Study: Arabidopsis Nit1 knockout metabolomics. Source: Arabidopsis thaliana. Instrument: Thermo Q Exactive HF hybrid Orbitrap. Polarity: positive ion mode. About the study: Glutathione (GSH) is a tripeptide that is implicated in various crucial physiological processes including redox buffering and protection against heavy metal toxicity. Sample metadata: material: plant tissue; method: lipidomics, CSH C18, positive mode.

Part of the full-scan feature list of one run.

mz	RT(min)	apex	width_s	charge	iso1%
382.3797	3.69	1.1e6	2	1	25
722.5530	3.69	1.0e6	3	2	71
952.6000	3.69	1.0e6	3	1	54
800.5446	3.69	9.3e5	2	1	37
890.5889	3.69	6.5e5	3	1	63
771.4452	3.69	4.9e5	2	-	-
874.5580	3.69	4.5e5	2	1	38
425.8018	3.70	3.0e6	4	2	57
786.5741	3.70	2.7e6	2	1	47
589.4835	3.70	2.5e6	3	1	43
607.4942	3.70	7.2e5	2	1	46
206.0896	3.70	7.1e5	25	-	-
791.5288	3.71	4.7e6	3	1	47
783.4795	3.71	3.1e6	3	1	40
778.5233	3.71	2.6e6	3	1	44
834.5515	3.71	1.6e6	3	1	54
758.4989	3.71	1.2e6	4	1	40
714.5080	3.71	7.5e5	4	1	48
805.4612	3.71	7.2e5	2	1	34
569.4575	3.71	6.5e5	4	-	-
763.4529	3.71	5.2e5	2	-	-
769.4855	3.71	9.2e5	2	1	42
786.5051	3.71	8.2e5	2	-	-
461.3634	3.71	8.2e5	2	-	-
787.5013	3.71	8.1e5	2	-	-
435.3474	3.71	7.1e5	2	-	-
815.5268	3.71	6.5e5	2	-	-
793.4875	3.71	5.8e5	2	-	-
242.1209	3.71	5.6e5	34	-	-
437.3461	3.71	5.0e5	4	-	-
702.2147	3.72	4.5e6	2	1	66
510.3562	3.72	5.5e5	2	1	24
945.5557	3.73	3.3e6	3	1	64
130.0653	3.73	3.0e6	2	1	9
798.5654	3.73	1.7e6	6	1	45
409.7812	3.73	1.3e6	3	2	55
824.5805	3.73	9.3e5	5	1	50
885.4784	3.73	7.8e5	2	1	49
533.4328	3.73	5.6e5	2	1	32
940.6005	3.74	4.4e6	3	1	61
863.4964	3.74	3.0e6	3	1	51
505.4007	3.74	1.9e6	3	1	28
599.4677	3.74	4.7e5	2	1	48
401.7836	3.74	1.2e6	4	2	50
806.5348	3.74	6.1e5	5	1	61
730.5027	3.75	1.1e6	2	1	39
810.5646	3.75	1.0e6	5	1	42
403.3002	3.75	9.2e5	3	1	29
800.5805	3.75	8.5e5	8	1	45
550.4169	3.75	7.4e5	2	-	-
352.3576	3.75	5.6e5	2	-	-
812.5820	3.75	4.5e5	3	1	54
726.5082	3.76	2.5e6	3	1	41
879.5008	3.76	2.4e6	3	1	56
567.4209	3.76	1.4e6	3	-	-
533.4141	3.76	1.1e6	2	1	39
816.5393	3.76	9.3e5	4	1	58
137.8536	3.76	8.0e5	2	-	-
459.3627	3.76	7.8e5	2	-	-
751.5736	3.76	7.1e5	3	2	99
583.4369	3.76	5.9e5	3	1	41
137.8570	3.76	5.3e5	2	-	-
345.2581	3.76	5.2e5	2	-	-
465.4096	3.76	5.2e5	4	1	42
307.2423	3.76	4.9e5	2	-	-
767.4709	3.77	2.7e6	2	1	54
772.5499	3.77	2.1e6	3	1	41
404.3738	3.77	1.9e6	2	1	32
784.5130	3.77	1.9e6	2	1	43
389.1349	3.77	1.7e6	3	1	24
387.3473	3.77	1.4e6	2	-	-
613.4266	3.77	1.3e6	3	1	38
776.5817	3.77	9.2e5	2	1	45
757.5505	3.77	8.5e5	3	1	54
667.4324	3.77	8.3e5	2	1	38
646.4445	3.77	7.8e5	3	-	-
337.2741	3.77	3.3e6	3	1	20
306.2795	3.77	2.4e6	3	1	22
404.7784	3.77	2.0e6	4	2	59
860.6019	3.77	1.8e6	4	1	61
409.3292	3.77	1.5e6	2	1	27
722.5130	3.77	1.1e6	2	1	32
595.4732	3.77	8.6e5	3	1	54
832.6069	3.77	8.5e5	3	1	47
808.5503	3.78	3.9e6	6	1	52
383.3677	3.78	3.8e6	3	1	33
580.4581	3.78	3.7e6	3	1	29
820.5219	3.78	7.6e5	2	1	47
141.0006	3.79	4.1e6	50	1	7
214.1021	3.79	1.2e6	24	-	-
408.7735	3.79	7.1e5	4	2	61
214.0742	3.79	5.5e5	9	-	-
160.0230	3.79	5.3e5	23	-	-
559.4368	3.79	1.9e6	3	1	37
585.4121	3.79	1.8e6	3	1	39
214.0778	3.79	1.5e6	6	-	-
216.0949	3.79	8.8e5	25	-	-
766.5492	3.79	6.8e5	3	1	43
734.4986	3.79	5.5e5	2	1	40
796.5503	3.79	5.4e5	3	-	-
759.4448	3.80	5.2e5	2	1	44
545.4571	3.80	4.5e5	3	1	30
559.4728	3.81	7.4e5	2	1	29
957.5556	3.81	6.4e5	2	1	68
782.4979	3.82	2.3e6	3	1	46
301.1411	3.82	2.0e6	3	1	17
506.4212	3.82	1.2e6	7	1	37
632.3954	3.82	6.1e5	2	1	32
441.2980	3.82	3.7e6	3	1	30
464.3739	3.82	3.0e6	4	1	26
710.4771	3.82	1.2e6	4	-	-
840.5379	3.82	5.6e5	3	1	43
760.5130	3.82	5.1e5	4	1	47
597.4130	3.82	4.6e5	2	-	-
884.5562	3.83	1.2e6	3	1	55
188.1274	3.83	1.1e6	3	-	-
188.1328	3.83	6.9e5	3	-	-
188.3782	3.83	4.7e5	3	-	-
804.5396	3.84	1.7e6	4	1	48
232.1198	3.84	1.2e6	70	-	-
217.0888	3.84	1.1e6	21	-	-
592.4578	3.84	5.0e5	2	1	40
163.1330	3.84	1.8e6	30	-	-
816.5779	3.85	6.5e5	2	-	-
232.1457	3.85	4.9e5	2	-	-
790.5591	3.86	3.3e6	2	-	-
830.5544	3.86	2.5e6	3	1	49
785.4565	3.86	1.3e6	2	-	-
826.5968	3.86	1.1e6	2	-	-
834.6135	3.87	1.7e6	3	-	-
711.4807	3.87	9.1e5	5	-	-
475.3423	3.87	2.2e6	3	-	-
469.2799	3.87	2.0e6	2	-	-
729.4925	3.88	4.4e6	3	1	74
515.3737	3.88	2.1e6	2	-	-
146.6143	3.88	1.5e6	3	-	-
461.3263	3.88	1.1e6	3	-	-
503.3736	3.88	8.7e5	2	-	-
233.1902	3.89	3.2e6	3	-	-
304.2095	3.89	2.7e6	4	-	-
305.2112	3.89	2.6e6	2	-	-
146.6109	3.89	2.0e6	3	-	-
353.2688	3.89	2.0e6	3	-	-
146.3600	3.89	4.2e6	4	-	-
758.7690	3.89	4.0e6	3	-	-
770.3597	3.89	3.9e6	3	-	-
739.3593	3.89	3.7e6	3	-	-
602.4768	3.89	3.6e6	3	1	24
765.4275	3.89	3.5e6	2	-	-
146.3637	3.89	3.1e6	3	-	-
309.2427	3.89	3.0e6	2	-	-
191.6360	3.89	2.6e6	4	-	-
333.2426	3.89	2.4e6	3	-	-
791.5405	3.89	2.4e6	4	-	-
337.2740	3.89	2.2e6	3	-	-
792.0652	3.89	2.0e6	2	-	-
261.2214	3.89	1.8e6	1	-	-
195.1327	3.91	2.2e6	2	-	-
184.0736	3.92	2.8e6	2	-	-
568.4252	3.92	1.3e6	3	-	-
153.3715	3.94	6.1e5	2	-	-
238.9002	3.95	5.3e6	3	-	-
595.4733	3.95	5.3e6	3	1	36
238.9080	3.95	3.3e6	3	-	-
710.4766	3.95	3.2e6	3	1	37
826.5962	3.95	2.8e6	4	1	51
830.5560	3.95	2.4e6	3	1	46
775.5371	3.95	2.1e6	3	-	-
776.5395	3.95	1.8e6	2	-	-
757.5261	3.95	1.2e6	3	-	-
153.3680	3.95	1.1e6	2	-	-
337.2743	3.95	9.1e5	2	-	-
793.5670	3.96	2.5e6	2	-	-
982.6465	3.96	1.5e6	2	-	-
413.8017	3.96	1.3e6	2	2	43
411.7860	3.96	3.7e6	2	2	54
630.5100	3.96	1.6e6	3	-	-
591.4990	3.97	2.1e6	2	1	33
208.6313	3.97	1.8e6	2	-	-
208.6376	3.97	1.1e6	2	-	-
208.8823	3.97	8.0e5	2	-	-
376.3428	3.97	5.4e5	14	-	-
208.8881	3.97	5.2e5	2	-	-
752.5318	3.98	3.5e6	3	1	42
792.5265	3.98	1.7e6	2	1	50
588.4634	3.98	1.5e6	2	-	-
507.2727	3.98	7.5e5	1	-	-
311.2583	3.98	1.7e6	4	-	-
465.2614	3.98	1.4e6	4	-	-
304.2108	3.98	9.8e5	4	-	-
489.2624	3.98	8.4e5	2	-	-
190.1248	3.99	5.5e6	4	-	-
142.8654	3.99	3.9e6	3	-	-
190.1303	3.99	3.7e6	3	2	14
142.8690	3.99	2.5e6	3	-	-
190.3755	3.99	2.5e6	3	-	-
415.2248	3.99	1.9e6	3	-	-
190.3811	3.99	1.7e6	3	-	-
143.1162	3.99	1.5e6	3	-	-
185.8683	3.99	1.3e6	3	-	-
143.1198	3.99	1.0e6	3	-	-
185.8735	3.99	8.9e5	3	-	-
447.2509	3.99	8.5e5	2	-	-
186.1194	3.99	5.9e5	3	-	-
190.6264	4.00	6.2e5	4	-	-
433.3317	4.00	1.4e6	5	1	43
830.5940	4.00	1.4e6	3	1	67
787.5243	4.00	1.2e6	5	-	-
424.7939	4.01	3.6e6	3	2	62
808.5502	4.01	1.1e6	5	1	59
212.6326	4.01	7.4e5	3	-	-
143.3693	4.01	5.5e5	4	-	-
366.3735	4.02	3.8e6	2	1	27
765.4729	4.03	3.3e6	6	-	-
750.5077	4.03	3.2e6	2	1	51
772.5496	4.03	2.0e6	2	1	40
341.3056	4.03	1.5e6	5	1	19
907.5224	4.03	1.5e6	4	1	88
764.0178	4.03	1.5e6	2	1	68
184.1197	4.03	1.3e6	2	-	-
788.5881	4.03	9.6e5	1	1	56
537.4157	4.03	9.4e5	5	1	32
184.1248	4.03	8.2e5	2	-	-
923.5182	4.03	6.9e5	2	-	-
184.3707	4.03	5.2e5	2	-	-
714.5160	4.03	5.1e5	2	-	-
392.7784	4.04	3.8e6	3	2	51
859.5348	4.04	2.5e6	2	-	-
942.6157	4.04	2.1e6	2	1	76
338.3421	4.04	7.5e5	9	-	-
350.2547	4.04	7.1e5	11	-	-
856.5049	4.04	5.7e5	4	-	-
816.5400	4.04	5.3e5	2	-	-
212.6396	4.04	9.4e5	3	-	-
214.1056	4.04	5.6e5	9	-	-
236.1679	4.05	1.7e6	13	-	-
214.1020	4.05	1.2e6	12	-	-
824.5391	4.05	7.5e5	5	1	47
411.7849	4.05	6.7e5	4	-	-
802.5964	4.05	6.2e5	2	1	48
228.1052	4.05	4.6e5	9	-	-
806.5441	4.06	1.2e6	5	1	45
855.5006	4.06	8.2e5	4	-	-
390.7628	4.06	6.6e5	3	2	31
947.5719	4.06	4.6e5	2	-	-
904.6006	4.06	4.5e6	3	1	53
216.0950	4.06	8.3e5	14	-	-
160.0229	4.06	5.6e5	13	-	-
410.7785	4.07	2.2e6	3	2	53
599.4685	4.07	1.0e6	3	1	46
159.0305	4.07	7.0e5	15	-	-
200.0740	4.07	6.5e5	9	-	-
171.1494	4.07	4.8e5	11	-	-
909.5569	4.08	5.0e6	3	1	51
280.1627	4.08	5.0e6	15	-	-
783.5030	4.08	4.9e6	3	1	52
205.0862	4.08	4.8e6	14	-	-
160.0759	4.08	3.0e6	2	1	11
150.0269	4.08	1.7e6	16	-	-
622.4450	4.08	1.4e6	3	1	25
881.5161	4.08	5.3e5	4	1	54
242.1209	4.08	5.1e5	12	-	-
834.5392	4.08	5.1e5	3	-	-
535.4119	4.08	4.9e5	2	1	40
366.2643	4.09	8.9e5	11	-	-
726.5083	4.09	6.1e5	2	1	44
939.5498	4.09	4.2e6	3	1	83
959.5715	4.09	2.1e6	4	1	56
392.2880	4.09	1.6e6	14	-	-
780.4812	4.09	1.4e6	3	1	41
597.4888	4.09	5.9e5	4	1	60
774.5058	4.09	4.9e5	2	1	65
792.5566	4.10	2.9e6	4	-	-
561.4523	4.10	2.2e6	3	1	35
768.5642	4.10	1.7e6	3	1	43
722.5345	4.10	1.2e6	2	1	43
131.1625	4.10	1.1e6	8	-	-
300.1449	4.10	9.0e5	12	-	-
187.0619	4.10	8.2e5	10	-	-
561.4884	4.10	7.6e5	3	1	48
798.5658	4.10	7.4e5	3	1	49
838.5446	4.10	6.3e5	3	1	46
800.5805	4.10	6.2e5	3	1	47
748.5478	4.10	6.0e5	2	1	41
698.4733	4.10	5.3e5	3	1	35
159.0112	4.10	5.2e5	16	-	-
478.3898	4.10	4.8e5	9	-	-
761.4622	4.10	4.7e5	2	-	-
806.5330	4.11	1.8e6	2	1	48
785.5146	4.11	1.0e6	5	1	53
156.1133	4.11	7.8e5	8	-	-
717.4477	4.11	7.6e5	3	1	45
436.3425	4.11	7.2e5	6	1	29
832.5706	4.11	7.2e5	4	1	49
714.4988	4.11	6.1e5	8	-	-
188.0551	4.11	6.1e5	8	-	-
551.4256	4.11	6.0e5	4	1	39
403.7706	4.12	2.9e6	3	2	58
324.2173	4.12	2.4e6	7	1	18
232.1198	4.12	1.2e6	10	-	-
281.1654	4.12	6.0e5	8	-	-
187.0578	4.12	5.2e5	9	-	-
214.0742	4.12	5.1e5	6	-	-
163.1330	4.12	1.6e6	19	-	-
301.1412	4.12	1.5e6	5	1	19
214.0804	4.12	1.3e6	5	-	-
214.0778	4.12	1.3e6	15	-	-
219.0478	4.12	7.0e5	10	-	-
776.5210	4.13	3.5e6	3	1	49
750.5053	4.13	1.7e6	2	1	38
795.5033	4.13	1.3e6	4	1	51
776.2328	4.14	3.1e6	3	1	73
724.4913	4.14	1.5e6	3	1	48
131.1625	4.14	1.3e6	7	-	-
182.1275	4.14	7.6e5	3	-	-
182.1326	4.14	4.8e5	3	-	-
738.5297	4.14	4.6e5	2	-	-
969.6361	4.14	4.4e5	2	-	-
973.5870	4.14	4.4e5	2	-	-
893.5899	4.14	1.1e6	3	1	83
206.0896	4.14	7.3e5	12	-	-
418.3897	4.15	6.1e5	2	-	-
521.4570	4.15	5.9e5	3	-	-
767.4851	4.16	5.3e6	3	1	48
806.5575	4.16	4.1e6	3	1	54
790.5540	4.16	4.1e6	3	-	-
904.5993	4.16	3.5e6	2	1	44
188.6313	4.16	2.8e6	3	-	-
188.8820	4.16	1.3e6	3	-	-
812.5797	4.16	1.0e6	3	1	62
968.6323	4.16	7.8e5	3	-	-
832.6082	4.16	6.3e5	2	-	-
359.3161	4.16	5.7e5	12	-	-
313.2742	4.16	5.5e5	3	-	-
589.4830	4.16	2.8e6	2	-	-
188.6367	4.16	1.8e6	3	-	-
190.6286	4.16	1.2e6	2	-	-
748.5425	4.16	9.6e5	3	-	-
758.5495	4.16	9.1e5	2	-	-
143.3693	4.16	9.1e5	3	-	-
188.8875	4.16	8.3e5	3	-	-
554.4938	4.16	7.1e5	3	1	26
190.6341	4.16	7.0e5	2	-	-
698.4766	4.16	7.0e5	2	-	-
716.5245	4.16	6.3e5	5	-	-
143.3728	4.16	5.7e5	3	-	-
190.8796	4.16	5.6e5	2	-	-
670.4700	4.17	8.7e5	3	1	21
686.4754	4.18	1.9e6	3	1	45
236.0742	4.18	1.0e6	13	-	-
433.3314	4.18	5.3e5	2	-	-
447.3474	4.19	8.0e5	5	-	-
793.5590	4.19	4.8e6	3	-	-
788.5450	4.19	3.5e6	3	1	52
787.4771	4.19	1.9e6	2	-	-
810.5386	4.19	1.7e6	2	1	48
146.8640	4.19	1.7e6	2	-	-
731.5107	4.19	1.6e6	3	-	-
597.4886	4.19	1.2e6	2	-	-
340.3577	4.19	1.0e6	2	-	-
772.5452	4.19	7.7e5	2	-	-
261.2214	4.19	6.2e5	1	-	-
191.8895	4.20	4.2e6	2	-	-
599.5044	4.20	3.8e6	2	1	50
604.4922	4.20	2.3e6	2	-	-
146.8676	4.20	1.1e6	3	-	-
832.5693	4.20	1.1e6	3	-	-
934.5696	4.20	9.3e5	2	-	-
837.6258	4.20	9.1e5	2	-	-
235.2058	4.20	8.8e5	2	-	-
695.4653	4.20	8.0e5	4	-	-
147.1150	4.20	6.4e5	2	-	-
547.4723	4.21	2.4e6	2	-	-
736.5138	4.22	1.7e6	2	-	-
184.0735	4.23	4.6e6	3	-	-
257.2113	4.23	3.7e6	3	-	-
780.9470	4.23	3.0e6	4	1	56
439.3790	4.23	2.6e6	3	-	-
304.2089	4.23	2.0e6	3	-	-
124.9999	4.23	1.7e6	2	-	-
215.0879	4.23	7.8e5	5	-	-
806.5515	4.24	7.9e5	2	-	-
195.8876	4.25	6.6e5	3	-	-
239.1534	4.26	1.9e6	2	-	-
780.1378	4.26	1.5e6	2	-	-
686.4768	4.27	3.6e6	2	1	48
961.5884	4.27	2.7e6	2	-	-
739.5098	4.27	1.8e6	2	-	-
239.4048	4.27	7.9e5	2	-	-
239.4114	4.27	5.8e5	2	-	-
429.3728	4.27	2.7e6	1	-	-
451.3576	4.28	3.7e6	2	-	-
337.2742	4.28	3.0e6	4	-	-
333.2426	4.28	2.6e6	3	-	-
799.5256	4.28	2.5e6	5	-	-
153.3716	4.28	2.0e6	3	-	-
214.0946	4.28	1.5e6	3	-	-
153.6188	4.28	1.1e6	4	-	-
153.3678	4.29	2.7e6	3	-	-
792.1570	4.29	2.1e6	3	-	-
